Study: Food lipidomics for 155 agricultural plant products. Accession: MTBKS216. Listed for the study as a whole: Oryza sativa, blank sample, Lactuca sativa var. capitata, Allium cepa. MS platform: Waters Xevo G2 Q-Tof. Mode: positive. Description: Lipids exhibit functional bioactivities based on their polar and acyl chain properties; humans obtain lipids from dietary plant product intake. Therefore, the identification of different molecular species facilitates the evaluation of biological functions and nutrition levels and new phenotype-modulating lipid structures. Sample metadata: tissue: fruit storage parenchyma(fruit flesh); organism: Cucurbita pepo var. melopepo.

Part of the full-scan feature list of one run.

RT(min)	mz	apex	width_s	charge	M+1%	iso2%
10.21	986.897	6.3e2	5	-	-	-
10.21	907.845	1.3e3	6	-	-	-
10.21	848.777	1.1e3	2	-	-	-
10.21	898.773	8.6e2	4	-	-	-
10.21	872.774	8.6e2	3	1	82	106
10.21	901.796	6.5e2	3	-	-	-
10.21	835.754	5.5e2	5	-	-	-
10.22	420.317	1.8e3	4	-	-	-
10.22	876.803	9.5e2	7	-	-	-
10.22	717.450	5.7e2	3	-	-	-
10.22	171.149	1.2e3	9	-	-	-
10.22	393.284	7.6e2	2	-	-	-
10.22	712.487	7.2e2	14	-	-	-
10.22	809.740	6.1e2	2	-	-	-
10.23	848.763	1.2e3	8	-	-	-
10.23	251.187	1.2e3	2	-	-	-
10.23	864.796	9.2e2	2	-	-	-
10.23	167.034	5.6e2	5	-	-	-
10.23	413.271	5.0e2	3	-	-	-
10.23	822.729	1.1e3	7	-	-	-
10.23	129.099	9.4e2	2	-	-	-
10.23	850.796	7.8e2	5	-	-	-
10.23	988.844	7.4e2	1	-	-	-
10.23	267.153	7.3e2	3	-	-	-
10.23	812.755	4.6e2	2	-	-	-
10.23	852.800	1.1e3	5	-	-	-
10.23	710.472	7.9e2	2	-	-	-
10.24	756.723	1.3e3	2	-	-	-
10.24	768.711	1.0e3	3	-	-	-
10.24	838.773	9.8e2	4	-	-	-
10.24	371.309	9.1e2	4	-	-	-
10.24	782.720	8.2e2	2	-	-	-
10.24	780.699	5.8e2	2	-	-	-
10.24	163.130	4.8e2	2	-	-	-
10.24	823.747	1.0e3	2	-	-	-
10.24	852.784	8.3e2	3	-	-	-
10.24	972.864	7.4e2	2	-	-	-
10.24	1011.913	5.6e2	4	-	-	-
10.25	808.724	1.3e3	5	-	-	-
10.25	151.099	7.6e2	6	-	-	-
10.25	825.770	7.2e2	3	-	-	-
10.25	958.872	4.6e2	3	-	-	-
10.25	878.807	8.3e2	6	-	-	-
10.26	688.483	1.6e3	9	1	60	-
10.26	519.296	1.3e3	16	-	-	-
10.26	811.744	9.0e2	8	-	-	-
10.26	193.144	8.9e2	12	-	-	-
10.26	846.765	8.6e2	2	-	-	-
10.26	822.775	8.6e2	2	-	-	-
10.26	973.900	7.8e2	3	-	-	-
10.26	874.791	6.5e2	1	-	-	-
10.26	865.803	5.2e2	5	-	-	-
10.26	517.301	9.3e2	2	-	-	-
10.26	450.340	6.2e2	2	-	-	-
10.26	875.768	5.9e2	1	-	-	-
10.26	938.802	5.4e2	2	-	-	-
10.27	820.722	1.2e3	2	-	-	-
10.27	902.800	6.7e2	2	-	-	-
10.27	898.792	5.5e2	5	-	-	-
10.27	935.846	5.4e2	3	-	-	-
10.27	237.166	5.1e2	2	-	-	-
10.27	241.203	1.9e3	27	-	-	-
10.27	824.769	1.6e3	5	-	-	-
10.27	894.835	1.4e3	8	-	-	-
10.27	428.377	7.0e2	3	-	-	-
10.27	413.265	5.6e2	4	-	-	-
10.27	878.822	5.0e2	1	-	-	-
10.27	974.895	4.9e2	5	-	-	-
10.27	895.852	1.0e3	6	-	-	-
10.27	134.117	7.9e2	2	-	-	-
10.27	902.816	7.0e2	2	1	62	-
10.27	692.513	6.7e2	5	-	-	-
10.28	907.834	1.2e3	2	-	-	-
10.28	973.866	6.3e2	3	-	-	-
10.28	904.827	5.3e2	4	-	-	-
10.28	823.756	1.5e3	4	-	-	-
10.28	796.735	1.5e3	14	-	-	-
10.28	848.772	1.1e3	2	-	-	-
10.28	837.764	9.6e2	3	-	-	-
10.28	444.409	8.1e2	3	-	-	-
10.28	164.959	5.1e2	3	-	-	-
10.28	936.892	5.0e2	2	-	-	-
10.29	477.375	6.1e2	4	-	-	-
10.29	937.802	6.1e2	3	-	-	-
10.29	163.134	6.0e2	2	-	-	-
10.29	881.802	5.3e2	2	-	-	-
10.29	689.520	4.9e2	3	-	-	-
10.29	328.267	4.7e2	3	-	-	-
10.29	850.768	1.5e3	2	-	-	-
10.29	797.745	1.3e3	3	-	-	-
10.29	114.092	1.3e3	6	-	-	-
10.29	900.804	8.1e2	3	-	-	-
10.29	947.867	5.7e2	8	-	-	-
10.29	758.726	5.1e2	2	-	-	-
10.30	851.796	1.0e3	2	-	-	-
10.30	267.146	8.0e2	3	-	-	-
10.30	900.786	7.3e2	2	1	62	-
10.30	393.295	5.2e2	4	-	-	-
10.30	896.842	4.5e2	3	-	-	-
10.30	824.759	1.5e3	4	-	-	-
10.30	852.797	1.3e3	8	-	-	-
10.30	782.715	1.0e3	6	-	-	-
10.30	199.171	6.2e2	2	-	-	-
10.30	205.086	6.1e2	2	-	-	-
10.30	715.433	6.0e2	5	-	-	-
10.30	312.360	5.1e2	3	-	-	-
10.31	810.751	1.5e3	25	-	-	-
10.31	188.958	1.8e3	40	-	-	-
10.31	796.729	1.1e3	3	-	-	-
10.31	780.706	6.7e2	3	-	-	-
10.31	769.698	5.7e2	2	-	-	-
10.31	835.740	4.6e2	4	-	-	-
10.31	754.702	4.6e2	3	-	-	-
10.31	427.380	1.9e3	3	-	-	-
10.31	309.225	8.7e2	2	-	-	-
10.31	906.853	8.3e2	3	-	-	-
10.31	1011.899	7.6e2	2	-	-	-
10.31	937.821	7.1e2	2	-	-	-
10.31	312.356	5.6e2	2	-	-	-
10.31	849.774	5.0e2	3	-	-	-
10.32	151.095	1.0e3	3	-	-	-
10.32	1050.922	8.3e2	4	-	-	-
10.32	139.053	7.9e2	2	-	-	-
10.32	413.257	4.5e2	2	-	-	-
10.32	712.494	5.5e2	2	-	-	-
10.33	338.342	1.2e3	6	-	-	-
10.33	797.729	9.5e2	2	-	-	-
10.33	117.091	9.0e2	2	-	-	-
10.33	934.891	8.3e2	2	-	-	-
10.33	450.347	5.8e2	3	-	-	-
10.33	839.796	5.6e2	2	-	-	-
10.33	1029.814	5.6e2	3	-	-	-
10.33	714.516	4.9e2	2	-	-	-
10.33	1049.930	7.3e2	2	-	-	-
10.33	878.831	6.4e2	2	-	-	-
10.33	862.777	5.1e2	2	-	-	-
10.33	166.954	4.8e2	2	-	-	-
10.34	783.722	7.4e2	5	-	-	-
10.34	807.713	4.6e2	4	-	-	-
10.34	279.159	1.5e3	3	-	-	-
10.34	768.692	1.3e3	2	-	-	-
10.34	794.715	1.2e3	19	-	-	-
10.34	808.738	1.2e3	6	-	-	-
10.34	838.776	1.1e3	3	-	-	-
10.34	851.778	1.1e3	10	-	-	-
10.35	519.289	1.2e3	3	-	-	-
10.35	809.730	9.4e2	3	-	-	-
10.35	792.704	4.8e2	7	-	-	-
10.35	850.773	1.2e3	2	-	-	-
10.35	195.123	7.9e2	3	-	-	-
10.35	102.092	6.9e2	4	-	-	-
10.35	715.508	4.6e2	2	-	-	-
10.35	880.824	6.8e2	2	-	-	-
10.35	835.759	5.6e2	5	-	-	-
10.36	428.392	1.3e3	1	-	-	-
10.36	807.728	7.3e2	2	-	-	-
10.36	689.497	6.9e2	6	-	-	-
10.36	794.723	1.2e3	5	-	-	-
10.36	796.740	1.2e3	4	-	-	-
10.36	808.721	1.1e3	1	-	-	-
10.36	199.172	5.9e2	3	-	-	-
10.37	139.050	9.3e2	10	-	-	-
10.37	695.463	6.5e2	4	-	-	-
10.37	848.762	1.0e3	1	-	-	-
10.37	229.200	5.0e2	3	-	-	-
10.38	519.295	1.8e3	8	1	31	-
10.38	149.932	1.8e3	2	-	-	-
10.38	820.748	9.7e2	2	-	-	-
10.38	163.133	9.3e2	2	-	-	-
10.38	413.264	6.3e2	6	-	-	-
10.38	783.699	5.6e2	2	-	-	-
10.38	293.170	5.0e2	3	-	-	-
10.38	862.792	4.8e2	3	-	-	-
10.38	447.344	4.8e2	8	-	-	-
10.38	717.419	4.7e2	2	-	-	-
10.38	171.148	1.3e3	15	-	-	-
10.38	796.726	1.3e3	4	-	-	-
10.38	894.834	1.3e3	4	1	53	-
10.38	1037.917	7.4e2	3	-	-	-
10.39	188.962	1.2e3	3	-	-	-
10.39	267.142	9.4e2	7	-	-	-
10.39	850.809	6.8e2	3	-	-	-
10.39	441.297	6.4e2	7	-	-	-
10.39	825.782	5.5e2	4	-	-	-
10.39	934.851	5.0e2	4	-	-	-
10.39	167.030	4.8e2	2	-	-	-
10.39	518.293	9.0e2	3	-	-	-
10.39	851.790	8.1e2	2	-	-	-
10.39	876.798	8.0e2	17	1	83	-
10.39	444.392	7.6e2	4	-	-	-
10.39	428.377	6.9e2	3	-	-	-
10.39	836.738	5.8e2	2	-	-	-
10.40	921.856	1.6e3	7	-	-	-
10.40	823.760	1.0e3	4	-	-	-
10.40	485.427	5.4e2	3	-	-	-
10.40	933.870	5.1e2	2	-	-	-
10.40	899.797	4.6e2	3	-	-	-
10.41	849.764	8.9e2	3	-	-	-
10.41	961.895	6.6e2	1	-	-	-
10.41	768.689	5.7e2	5	-	-	-
10.41	835.741	5.6e2	3	-	-	-
10.41	692.520	5.6e2	3	-	-	-
10.41	865.821	4.6e2	3	-	-	-
10.41	837.767	1.1e3	3	-	-	-
10.41	848.772	9.2e2	5	-	-	-
10.41	1008.881	8.9e2	1	-	-	-
10.41	477.363	6.6e2	3	-	-	-
10.41	821.749	5.5e2	3	-	-	-
10.41	895.865	5.3e2	4	-	-	-
10.41	922.839	4.9e2	3	-	-	-
10.42	850.780	9.8e2	4	-	-	-
10.42	960.862	7.4e2	3	-	-	-
10.42	179.072	6.2e2	3	-	-	-
10.42	235.178	6.1e2	4	-	-	-
10.42	811.756	6.1e2	2	-	-	-
10.42	792.693	5.5e2	2	-	-	-
10.42	717.451	5.1e2	3	-	-	-
10.42	768.707	8.3e2	2	-	-	-
10.42	226.187	6.3e2	3	-	-	-
10.42	695.450	5.2e2	2	-	-	-
10.42	338.339	8.4e2	4	-	-	-
10.42	151.096	5.8e2	4	-	-	-
10.42	895.851	4.7e2	3	-	-	-
10.43	449.342	1.1e3	4	-	-	-
10.43	873.757	8.0e2	2	-	-	-
10.43	880.817	5.7e2	3	-	-	-
10.43	695.481	5.3e2	2	-	-	-
10.43	384.354	5.1e2	3	-	-	-
10.43	449.320	1.3e3	2	-	-	-
10.43	267.145	9.4e2	9	-	-	-
10.43	811.770	6.1e2	1	-	-	-
10.43	877.794	5.6e2	3	-	-	-
10.44	103.113	1.3e3	4	-	-	-
10.44	838.776	9.1e2	6	-	-	-
10.44	371.321	7.7e2	3	-	-	-
10.44	906.846	6.3e2	1	-	-	-
10.44	327.073	5.5e2	3	-	-	-
10.44	781.709	5.2e2	2	-	-	-
10.44	821.730	4.6e2	1	-	-	-
10.44	151.098	7.1e2	2	-	-	-
10.44	901.793	5.8e2	2	-	-	-
10.44	909.843	5.4e2	2	-	-	-
10.44	769.700	5.1e2	4	-	-	-
10.45	920.859	1.6e3	10	-	-	-
10.45	690.505	1.6e3	29	-	-	-
10.45	444.403	7.9e2	9	-	-	-
10.45	695.460	6.7e2	6	-	-	-
10.45	878.798	5.8e2	2	-	-	-
10.45	853.791	5.5e2	2	-	-	-
10.45	688.484	1.6e3	3	-	-	-
10.45	824.775	1.2e3	3	-	-	-
10.45	517.298	1.2e3	2	-	-	-
10.45	852.804	8.6e2	3	-	-	-
10.45	900.760	7.1e2	3	-	-	-
10.45	879.796	6.1e2	7	-	-	-
10.45	520.294	4.6e2	4	-	-	-
10.45	990.869	4.5e2	2	-	-	-
10.46	864.803	9.8e2	4	-	-	-
10.46	979.803	4.9e2	4	-	-	-
10.46	836.745	1.0e3	2	-	-	-
10.46	922.871	8.2e2	4	-	-	-
10.46	874.790	7.7e2	4	-	-	-
10.46	987.905	7.7e2	3	-	-	-
10.46	139.051	7.6e2	4	-	-	-
10.46	902.808	4.8e2	4	-	-	-
10.46	1058.985	1.9e3	3	-	-	-
10.46	149.025	1.7e3	2	-	-	-
10.46	519.282	1.6e3	2	-	-	-
10.46	1026.921	1.1e3	3	-	-	-
10.46	849.776	1.0e3	3	-	-	-
10.46	999.925	6.5e2	3	-	-	-
10.46	127.112	4.8e2	4	-	-	-
10.47	811.757	9.6e2	1	-	-	-
10.47	797.736	9.1e2	2	-	-	-
10.47	782.717	9.0e2	3	-	-	-
10.47	825.767	7.7e2	3	-	-	-
10.47	226.183	6.8e2	2	-	-	-
10.47	1005.805	5.4e2	2	-	-	-
10.47	244.191	5.0e2	3	-	-	-
10.47	946.853	4.5e2	3	-	-	-
10.47	427.373	1.4e3	2	-	-	-
10.47	1026.935	9.3e2	3	-	-	-
10.47	837.771	9.1e2	3	-	-	-
10.47	999.890	8.7e2	2	-	-	-
10.47	963.819	5.4e2	4	-	-	-
10.47	879.826	5.2e2	2	-	-	-
10.47	875.788	5.0e2	4	-	-	-
10.47	166.959	4.6e2	4	-	-	-
10.48	688.498	1.6e3	2	-	-	-
10.48	1059.997	1.4e3	5	1	54	-
10.48	908.855	1.4e3	6	-	-	-
10.48	820.723	9.4e2	4	-	-	-
10.48	834.748	8.2e2	11	-	-	-
10.48	504.322	5.4e2	3	-	-	-
10.48	444.404	1.1e3	5	-	-	-
10.48	989.836	7.4e2	3	-	-	-
10.48	846.752	7.1e2	2	-	-	-
10.48	371.310	6.3e2	2	-	-	-
10.48	990.852	5.8e2	6	-	-	-
10.48	766.697	4.7e2	4	-	-	-
10.49	921.865	1.2e3	2	-	-	-
10.49	878.820	7.8e2	2	-	-	-
10.49	119.091	6.5e2	14	-	-	-
10.49	794.688	6.0e2	1	-	-	-
10.49	836.768	1.2e3	8	-	-	-
10.49	820.756	7.6e2	2	-	-	-
10.49	693.445	6.1e2	4	-	-	-
10.49	899.798	5.7e2	5	-	-	-
10.49	898.794	5.3e2	2	-	-	-
10.49	896.789	4.8e2	3	-	-	-
10.49	905.824	4.7e2	2	-	-	-
10.50	850.774	1.6e3	5	-	-	-
10.50	794.713	1.4e3	2	1	55	-
10.50	808.737	1.0e3	3	-	-	-
10.50	102.093	9.0e2	1	-	-	-
10.50	949.891	5.3e2	1	-	-	-
10.50	998.913	5.0e2	2	-	-	-
10.50	716.513	5.0e2	4	-	-	-
10.50	1149.872	4.5e2	2	-	-	-
10.50	450.340	7.2e2	3	-	-	-
10.50	879.817	6.6e2	1	-	-	-
10.50	1058.968	6.2e2	2	-	-	-
10.50	797.753	5.9e2	3	-	-	-
10.50	195.118	5.7e2	1	-	-	-
10.50	768.722	4.6e2	2	-	-	-
10.51	119.086	7.6e2	1	-	-	-
10.51	293.185	6.4e2	1	-	-	-
10.51	111.093	4.9e2	9	-	-	-
10.51	179.074	4.7e2	6	-	-	-
10.51	1026.916	4.6e2	1	-	-	-
10.51	896.751	8.2e2	2	-	-	-
10.52	935.875	7.0e2	1	-	-	-
10.52	371.322	5.8e2	2	-	-	-
10.52	921.850	5.7e2	3	-	-	-
10.52	450.334	5.1e2	2	-	-	-
10.52	904.842	4.5e2	2	-	-	-
10.52	989.871	4.5e2	3	-	-	-
10.52	428.380	6.9e2	5	-	-	-
10.52	691.512	6.6e2	4	-	-	-
10.52	393.287	5.9e2	3	-	-	-
10.52	485.433	5.4e2	7	-	-	-
10.53	822.740	1.8e3	1	-	-	-
10.53	782.728	9.8e2	1	-	-	-
10.53	825.768	7.1e2	1	-	-	-
10.53	433.330	4.6e2	3	-	-	-
10.53	875.774	4.6e2	7	-	-	-
10.53	852.791	1.1e3	2	-	-	-
10.53	193.146	8.4e2	3	-	-	-
10.53	824.740	6.6e2	2	-	-	-
10.53	1025.917	5.2e2	2	-	-	-
10.53	872.751	4.5e2	2	-	-	-
10.54	517.290	1.5e3	7	-	-	-
10.54	810.756	1.1e3	4	-	-	-
10.54	837.760	1.1e3	4	-	-	-
10.54	139.050	1.1e3	5	-	-	-
10.54	716.517	9.3e2	2	-	-	-
10.54	413.265	8.2e2	3	-	-	-
10.54	420.306	7.8e2	2	-	-	-
10.54	900.789	7.2e2	2	-	-	-
10.54	864.807	6.0e2	3	-	-	-
10.54	733.586	5.1e2	6	-	-	-
10.54	715.427	5.0e2	5	-	-	-
10.54	795.720	8.2e2	2	-	-	-
10.54	241.704	5.2e2	2	-	-	-
10.54	309.225	5.1e2	11	-	-	-
10.54	139.044	5.0e2	2	-	-	-
10.54	781.720	4.7e2	3	-	-	-
10.54	179.127	4.6e2	4	-	-	-
10.54	449.315	7.0e2	3	-	-	-
10.54	862.778	5.8e2	7	-	-	-
10.54	921.888	5.6e2	2	-	-	-
10.54	182.190	5.3e2	3	-	-	-
10.54	400.344	5.3e2	3	-	-	-
10.54	125.933	4.9e2	3	-	-	-
10.55	839.771	8.4e2	2	-	-	-
10.55	156.111	6.3e2	2	-	-	-
10.55	796.727	1.1e3	2	1	60	-
10.55	808.718	7.9e2	2	-	-	-
10.55	864.792	6.9e2	8	-	-	-
10.55	903.831	6.2e2	2	-	-	-
10.55	835.752	5.8e2	2	-	-	-
10.56	820.733	8.2e2	3	-	-	-
10.56	865.796	7.8e2	6	-	-	-
10.56	902.813	6.6e2	3	-	-	-
10.56	171.150	1.2e3	8	-	-	-
10.56	450.343	7.9e2	2	-	-	-
10.56	371.315	7.3e2	9	-	-	-
10.56	898.777	5.1e2	3	-	-	-
10.57	251.183	1.8e3	5	-	-	-
10.57	279.159	1.7e3	7	-	-	-
10.57	229.201	5.5e2	9	-	-	-
10.57	338.338	9.6e2	4	-	-	-
10.57	768.705	8.2e2	7	-	-	-
10.57	766.684	5.5e2	5	-	-	-
10.58	188.957	1.6e3	2	-	-	-
10.58	770.742	8.6e2	2	-	-	-
10.58	825.779	5.7e2	2	-	-	-
10.58	519.293	1.4e3	10	-	-	-
10.58	794.716	1.1e3	3	-	-	-
10.58	809.733	8.5e2	8	-	-	-
